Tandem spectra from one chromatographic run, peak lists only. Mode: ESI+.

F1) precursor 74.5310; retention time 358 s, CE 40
strong (>30%): 71.5302 72.0284 56.0500 63.0232
medium (5-30%): 62.5248 58.0293 65.8205

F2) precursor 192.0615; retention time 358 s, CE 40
strong (>30%): 128.0193 110.0089
medium (5-30%): 82.0143 68.9824 129.0213 100.0245 86.9936 119.0496 146.0304 151.0361 128.0403 170.0672
weak (<5%): 88.9909 151.0721 69.9840 107.0000 131.9295 150.0270

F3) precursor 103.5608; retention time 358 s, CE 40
strong (>30%): 71.0296 62.0243 100.0246
medium (5-30%): 82.0142 60.0813 61.0844 72.0282 80.0352 102.0217 101.0252
weak (<5%): 83.0150 58.0657 84.0114 63.0230 61.0781 95.0493

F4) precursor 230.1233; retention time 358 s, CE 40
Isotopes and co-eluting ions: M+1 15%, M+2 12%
strong (>30%): 86.9931 147.0502 105.0035 128.0192 68.9825 181.0348 211.9878
medium (5-30%): 110.0088 170.0663 204.0516 165.0618 82.0138 129.0392 87.9939 163.0225 189.0974 148.0527 129.0010

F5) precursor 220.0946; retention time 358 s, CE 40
strong (>30%): 76.9644 117.9906 137.0217 155.0313
medium (5-30%): 99.9805 58.9538 160.0370 136.0015 178.0474 94.9752 205.1581 77.9651 117.0396 197.0794 118.9910 138.0222 179.0664
weak (<5%): 99.9925

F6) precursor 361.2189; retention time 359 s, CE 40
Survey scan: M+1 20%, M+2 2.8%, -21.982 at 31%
strong (>30%): 361.2187
weak (<5%): 80.9482

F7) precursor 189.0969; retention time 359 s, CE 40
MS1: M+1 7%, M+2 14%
strong (>30%): 86.9931 105.0034 149.0232 68.9826 147.0498
medium (5-30%): 87.9940 106.0043 121.0279 69.9834 148.0520
weak (<5%): 165.0603 123.0133 129.0396 123.9909 147.0066 93.0335

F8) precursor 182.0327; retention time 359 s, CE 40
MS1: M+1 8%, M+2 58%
strong (>30%): 117.9905 113.9637 105.0336 100.0244 99.9800 82.0141 117.0396 136.0006
medium (5-30%): 58.9984 141.9582 58.9539 119.0547 114.0911 56.9426 97.9690 99.0293 140.0559 118.0343

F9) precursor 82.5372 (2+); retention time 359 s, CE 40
strong (>30%): 71.0295 55.0548 62.0243
medium (5-30%): 71.5302 72.0282 100.0245 62.5250 63.0229 80.0348
weak (<5%): 53.0028 53.0391

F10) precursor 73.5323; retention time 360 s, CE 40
strong (>30%): 71.0296 62.0242
medium (5-30%): 56.0500 55.0548 71.5303 62.5254 72.0285 63.0231
weak (<5%): 60.5664

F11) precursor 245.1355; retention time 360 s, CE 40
strong (>30%): 181.0343 245.1358 204.0502
medium (5-30%): 199.0450 223.0826 163.0239 198.9259 222.0603 221.9401 171.0037 128.0195
weak (<5%): 241.0891 88.0757 226.1787 57.0704 68.9827 106.0863 228.2330

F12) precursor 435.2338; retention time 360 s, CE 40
strong (>30%): 435.2329
weak (<5%): 96.9216 351.0157 128.9470

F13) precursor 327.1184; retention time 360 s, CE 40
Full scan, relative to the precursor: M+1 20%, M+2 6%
strong (>30%): 181.0343 260.1127 278.1230
medium (5-30%): 163.0238 199.0450 98.9843 237.0971 261.1145 182.0376 304.0944 255.1078 145.0140 165.0886 153.0394 279.1275
weak (<5%): 284.1726 135.0298 286.0933

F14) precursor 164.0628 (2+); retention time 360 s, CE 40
strong (>30%): 100.0245 82.0142 124.5238 117.0397 98.0712
medium (5-30%): 138.0770 69.0452 136.0624 204.0511 68.0248 118.0347 181.0337 82.0397 123.0663 111.0662 99.0293 94.0406 125.0246

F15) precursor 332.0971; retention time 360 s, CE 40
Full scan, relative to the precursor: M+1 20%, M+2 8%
strong (>30%): 235.0079 291.0713 253.0192
medium (5-30%): 165.0386 236.0111 147.0288 309.0821 316.2620 207.0132 225.0221 292.0752 68.9829 210.1862 216.9988 181.0348 254.0225 183.0510 303.0506

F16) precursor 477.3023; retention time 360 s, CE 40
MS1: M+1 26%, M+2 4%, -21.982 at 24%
strong (>30%): 477.3026
weak (<5%): 53.0302 53.0366 303.0570 102.1287 86.0967

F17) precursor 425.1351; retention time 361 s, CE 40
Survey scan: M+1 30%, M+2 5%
strong (>30%): 425.1328
medium (5-30%): 362.2276
weak (<5%): 344.2184 363.2308 326.2038 303.0891 213.1614 345.2179 303.0198 85.0277

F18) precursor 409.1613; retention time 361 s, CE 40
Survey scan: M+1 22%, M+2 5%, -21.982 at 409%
strong (>30%): 409.1613
weak (<5%): 289.1041

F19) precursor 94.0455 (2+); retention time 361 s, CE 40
strong (>30%): 71.0295 62.0243
medium (5-30%): 71.5302 72.0282 62.5250 82.0141 100.0245 63.0230
weak (<5%): 82.5373 80.0346 73.5322

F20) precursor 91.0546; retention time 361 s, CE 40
strong (>30%): 91.0545
medium (5-30%): 65.0391
weak (<5%): 73.0473

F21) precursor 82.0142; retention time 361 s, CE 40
strong (>30%): 71.0295 55.0548 62.0243
medium (5-30%): 82.0141
weak (<5%): 80.0346 80.0580 53.0391 53.0030

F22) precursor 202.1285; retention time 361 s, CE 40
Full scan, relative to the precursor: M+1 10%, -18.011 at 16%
strong (>30%): 156.0385
medium (5-30%): 119.9876 179.0549 101.9772 117.0396 78.9615 58.9985 119.0730 118.9919 99.0292 118.0652 137.9987 197.0646 100.0240 119.0549 157.0710 82.0142 157.0397

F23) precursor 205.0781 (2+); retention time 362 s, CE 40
strong (>30%): 121.0648 93.0702 179.0544 149.0233
medium (5-30%): 154.0547 221.0661 145.0514 118.0450 91.0543 197.0648 126.0417 101.0082 132.0412 188.0729 157.0352 113.0072 161.0440 233.0655

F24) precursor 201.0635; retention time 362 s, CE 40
strong (>30%): 156.0385 117.9906 76.9643
medium (5-30%): 155.0469 99.9799 136.0008 58.9537 179.0542 117.0400 137.0219 119.0718 58.9983 118.0652 94.9750 118.9915 178.0471 119.0554 113.9639

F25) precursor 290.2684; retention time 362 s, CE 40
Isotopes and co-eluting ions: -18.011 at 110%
strong (>30%): 290.2671 242.2476
medium (5-30%): 88.0760 57.0704 235.0074 106.0863 74.0605 56.0499
weak (<5%): 71.0859 243.2496 122.0808 58.0651 70.0658 118.0862 228.2293 107.0880 253.0164 89.0788

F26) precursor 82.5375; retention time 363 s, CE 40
strong (>30%): 55.0548 71.0295 62.0243
medium (5-30%): 72.0283
weak (<5%): 63.0228 53.0393 80.0352 53.0031

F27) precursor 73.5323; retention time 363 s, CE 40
strong (>30%): 71.0296 62.0245 56.0500
medium (5-30%): 55.0548 72.0280 57.0347 59.4201 63.7769 59.9000 53.7381

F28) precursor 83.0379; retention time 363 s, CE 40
strong (>30%): 55.0548 71.0295
medium (5-30%): 62.0243 72.0281 53.0027
weak (<5%): 63.0229 53.0395 56.0584 56.0503 80.0352

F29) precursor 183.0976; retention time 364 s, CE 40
strong (>30%): 113.9637 105.0335 100.0244
medium (5-30%): 141.9582 56.9427 82.0140 97.9692 117.0397 119.9875 58.9985 72.9377 159.9688 101.9776 131.9738 119.0553 140.0557 99.0291 118.0349

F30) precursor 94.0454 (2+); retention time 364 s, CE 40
strong (>30%): 71.0295 62.0243
medium (5-30%): 71.5302 72.0282 100.0245 82.0141 62.5251 63.0229
weak (<5%): 80.0347 82.5375

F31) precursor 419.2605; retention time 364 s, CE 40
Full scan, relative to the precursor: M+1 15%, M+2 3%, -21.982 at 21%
strong (>30%): 419.2607
weak (<5%): 177.0887

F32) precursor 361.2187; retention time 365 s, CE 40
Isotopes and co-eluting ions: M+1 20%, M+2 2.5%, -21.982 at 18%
strong (>30%): 361.2186
weak (<5%): 300.2891 256.2635 70.0654

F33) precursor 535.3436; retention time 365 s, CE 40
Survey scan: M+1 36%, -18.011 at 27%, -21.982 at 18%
strong (>30%): 535.3436
weak (<5%): 303.0724 184.0740 119.0852 213.9406 299.0618 207.0091 86.0960 156.8792 70.9959

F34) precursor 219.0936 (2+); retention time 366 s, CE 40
strong (>30%): 135.0801 107.0856 193.0706 235.0805 219.0962 152.0573
medium (5-30%): 161.0623 211.0810 133.0476 91.0543 125.0521 101.0085 247.0812 131.0181 113.0084 152.5578 194.0724 175.0599

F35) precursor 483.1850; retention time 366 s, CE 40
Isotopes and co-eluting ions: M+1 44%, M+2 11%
strong (>30%): 349.1121 119.0854 215.0393
medium (5-30%): 483.1845 350.1146 129.0033 101.0085 147.0130 171.0134 169.0339 157.0342 113.0085 216.0411 143.0187 233.0509 153.0024 131.0187 119.0195

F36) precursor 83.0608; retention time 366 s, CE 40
strong (>30%): 55.0547 71.0295
medium (5-30%): 62.0243 53.0028
weak (<5%): 72.0281 56.0500 56.0581 53.0391

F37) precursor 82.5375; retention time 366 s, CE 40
strong (>30%): 55.0547 71.0295
medium (5-30%): 62.0242
weak (<5%): 72.0281 53.0391 80.0582 53.0025

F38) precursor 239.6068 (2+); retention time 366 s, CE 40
strong (>30%): 135.0802 107.0856 152.0572
medium (5-30%): 193.0705 161.0623 235.0806 102.1278 113.0084 211.0813 247.0795 91.0542 217.0703 152.5588 161.5631 101.0082 136.0836 169.0338 133.0477

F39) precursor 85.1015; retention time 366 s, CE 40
strong (>30%): 57.0340 69.0701 69.0340 68.0251 58.0658

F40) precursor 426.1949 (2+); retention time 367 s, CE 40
strong (>30%): 225.0862 158.0498 119.0855 292.1218 203.1274 225.5870
medium (5-30%): 136.0368 135.0802 158.5506 292.6259 226.0867 69.0340 185.1162 139.1120 159.0490 107.0861 71.0858 121.1022

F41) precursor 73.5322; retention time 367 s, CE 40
strong (>30%): 71.0294 56.0502 55.0545 62.0243
medium (5-30%): 56.0572 60.3951 62.5258 61.0100 67.5072

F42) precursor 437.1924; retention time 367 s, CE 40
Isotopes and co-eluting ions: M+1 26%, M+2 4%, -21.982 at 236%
strong (>30%): 437.1924
weak (<5%): 303.1195

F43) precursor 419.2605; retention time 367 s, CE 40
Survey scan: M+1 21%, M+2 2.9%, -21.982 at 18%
strong (>30%): 419.2605
weak (<5%): 419.4630 418.9933

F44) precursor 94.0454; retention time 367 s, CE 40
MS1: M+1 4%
strong (>30%): 71.0295 62.0243
medium (5-30%): 72.0282 82.0141 63.0230
weak (<5%): 67.0546 80.0346

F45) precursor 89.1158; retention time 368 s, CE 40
strong (>30%): 72.0448 89.1159
medium (5-30%): 72.0814
weak (<5%): 77.9988 87.0044

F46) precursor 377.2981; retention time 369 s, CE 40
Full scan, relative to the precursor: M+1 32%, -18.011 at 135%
strong (>30%): 359.2871 377.2948
medium (5-30%): 360.2909 217.1882 145.1005 243.2045 203.1731 231.2042 341.2762 119.0854 163.1414 245.1532
weak (<5%): 107.0844 159.1154 133.1005 95.0855 147.1149 258.2274

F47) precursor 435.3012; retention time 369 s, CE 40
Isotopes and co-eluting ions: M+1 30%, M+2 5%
strong (>30%): 435.3055
medium (5-30%): 380.2497
weak (<5%): 398.2608 416.2728 381.2532 399.2663 417.2806 119.0860

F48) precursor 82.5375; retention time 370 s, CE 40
strong (>30%): 55.0548
medium (5-30%): 71.0296 62.0243
weak (<5%): 53.0391 53.0028 80.0580 72.0284

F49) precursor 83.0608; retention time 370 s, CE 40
strong (>30%): 55.0548
medium (5-30%): 71.0295 62.0243 53.0027
weak (<5%): 56.0580 72.0283 83.0607 53.0392 56.0500 63.0231

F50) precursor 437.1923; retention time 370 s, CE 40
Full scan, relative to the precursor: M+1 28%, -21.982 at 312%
strong (>30%): 437.1922
weak (<5%): 303.1195

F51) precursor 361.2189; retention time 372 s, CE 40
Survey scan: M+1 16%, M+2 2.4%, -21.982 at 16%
strong (>30%): 361.2185
weak (<5%): 360.2896 361.4326

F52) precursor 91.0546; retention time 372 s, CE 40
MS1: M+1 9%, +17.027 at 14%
strong (>30%): 91.0545
medium (5-30%): 65.0390
weak (<5%): 73.0482

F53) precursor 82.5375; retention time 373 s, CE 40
strong (>30%): 55.0548
medium (5-30%): 71.0296
weak (<5%): 53.0391 80.0580 62.0244 53.0028

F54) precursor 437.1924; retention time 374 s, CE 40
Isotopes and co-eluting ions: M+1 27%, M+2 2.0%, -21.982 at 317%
strong (>30%): 437.1921
weak (<5%): 303.1188

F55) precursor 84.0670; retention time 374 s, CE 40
strong (>30%): 53.0027 56.0580 56.0502 55.0547

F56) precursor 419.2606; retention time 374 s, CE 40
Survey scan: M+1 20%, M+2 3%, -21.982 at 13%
strong (>30%): 419.2607
weak (<5%): 356.3528

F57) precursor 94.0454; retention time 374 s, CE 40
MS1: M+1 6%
strong (>30%): 71.0296 62.0243
medium (5-30%): 67.0548 72.0282 82.0143
weak (<5%): 55.0547 63.0230 80.0347

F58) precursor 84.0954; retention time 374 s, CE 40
strong (>30%): 53.0031 56.0581 56.0502
medium (5-30%): 55.0548

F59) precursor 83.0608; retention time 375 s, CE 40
strong (>30%): 55.0548
medium (5-30%): 53.0028 71.0295
weak (<5%): 56.0580 53.0391 83.0606 56.0500 62.0243

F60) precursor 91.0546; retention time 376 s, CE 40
strong (>30%): 91.0545
medium (5-30%): 65.0391
weak (<5%): 73.0468 58.3766

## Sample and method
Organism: Homo sapiens
MS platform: Thermo Q Exactive HF-X Orbitrap
Strain: SNU-668 Erastin-resistant
Method: positive ion mode
Genotype: non-targeting control shRNA
Material: gastric cancer cells
Sample: chromatography: Reversed phase; ACQUITY UPLC HSS T3 (100 x 2.1 mm, 1.8 µm); treatment: Control
Project: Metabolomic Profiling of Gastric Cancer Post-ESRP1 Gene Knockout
